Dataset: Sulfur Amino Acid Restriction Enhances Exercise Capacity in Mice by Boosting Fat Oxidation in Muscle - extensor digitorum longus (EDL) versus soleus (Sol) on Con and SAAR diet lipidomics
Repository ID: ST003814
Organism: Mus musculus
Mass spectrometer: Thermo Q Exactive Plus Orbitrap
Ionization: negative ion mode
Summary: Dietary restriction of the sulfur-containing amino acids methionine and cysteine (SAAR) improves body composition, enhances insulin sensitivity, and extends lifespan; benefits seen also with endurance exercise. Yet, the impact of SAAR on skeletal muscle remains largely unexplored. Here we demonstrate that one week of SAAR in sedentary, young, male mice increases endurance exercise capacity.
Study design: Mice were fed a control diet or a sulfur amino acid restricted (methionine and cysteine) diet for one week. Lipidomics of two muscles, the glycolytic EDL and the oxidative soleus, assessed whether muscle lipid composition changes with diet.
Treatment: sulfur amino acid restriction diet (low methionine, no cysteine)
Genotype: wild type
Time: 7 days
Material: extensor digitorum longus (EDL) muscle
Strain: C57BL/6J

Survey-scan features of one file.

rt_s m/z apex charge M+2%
1203 249.150 4.2e5 - -
1203 449.293 1.2e5 - -
1203 207.031 1.2e5 - -
1203 327.254 1.2e5 - -
1203 214.145 1.1e5 - -
1203 208.030 1.0e5 - -
1203 395.228 1.0e5 - -
1203 489.234 9.5e4 - -
1203 253.093 8.8e4 - -
1203 209.067 8.4e4 - -
1205 941.782 8.2e5 1 25
1205 962.596 4.0e5 1 -
1205 761.660 3.9e5 1 -
1206 605.624 4.0e5 - -
1206 357.228 9.8e4 - -
1206 495.442 8.4e4 - -
1208 401.218 8.8e4 - -
1210 787.828 2.4e5 1 -
1210 748.063 8.4e4 - -
1212 297.280 9.5e4 - -
1212 286.000 9.4e4 - -
1213 943.753 7.0e5 - -
1213 970.771 2.3e5 1 -
1213 905.738 1.9e5 1 -
1215 849.864 1.1e5 1 -
1215 283.417 8.9e4 - -
1216 867.722 6.0e5 1 42
1216 932.757 1.4e5 1 -
1216 242.997 1.3e5 - -
1216 255.363 1.1e5 - -
1216 463.234 8.4e4 - -
1217 606.627 2.1e5 - -
1217 801.843 1.7e5 1 -
1217 931.753 1.1e5 - -
1219 968.754 1.3e5 1 -
1220 619.641 2.6e5 1 -
1220 917.782 2.5e5 1 -
1220 239.985 1.1e5 - -
1220 815.859 9.4e4 - -
1220 301.217 8.8e4 - -
1223 283.119 1.4e5 - -
1223 255.363 1.1e5 - -
1226 943.798 2.9e5 1 -
1226 283.416 8.9e4 - -
1233 945.768 7.9e5 - -
1233 990.627 2.9e5 1 -
1233 972.787 2.8e5 1 27
1233 758.945 1.3e5 - -
1233 791.542 9.4e4 - -
1233 255.101 8.4e4 - -
1234 633.656 4.9e5 1 -
1234 582.369 9.0e4 - -
1236 907.753 8.9e4 - -
1237 997.862 8.4e4 - -
1238 934.772 1.2e5 1 -
1240 671.562 1.2e5 - -
1241 877.896 8.4e4 - -
1242 933.768 1.2e5 - -
1245 895.752 2.3e5 1 48
1248 224.986 8.5e4 - -
1249 921.769 5.5e5 1 51
1251 948.788 3.4e5 - -
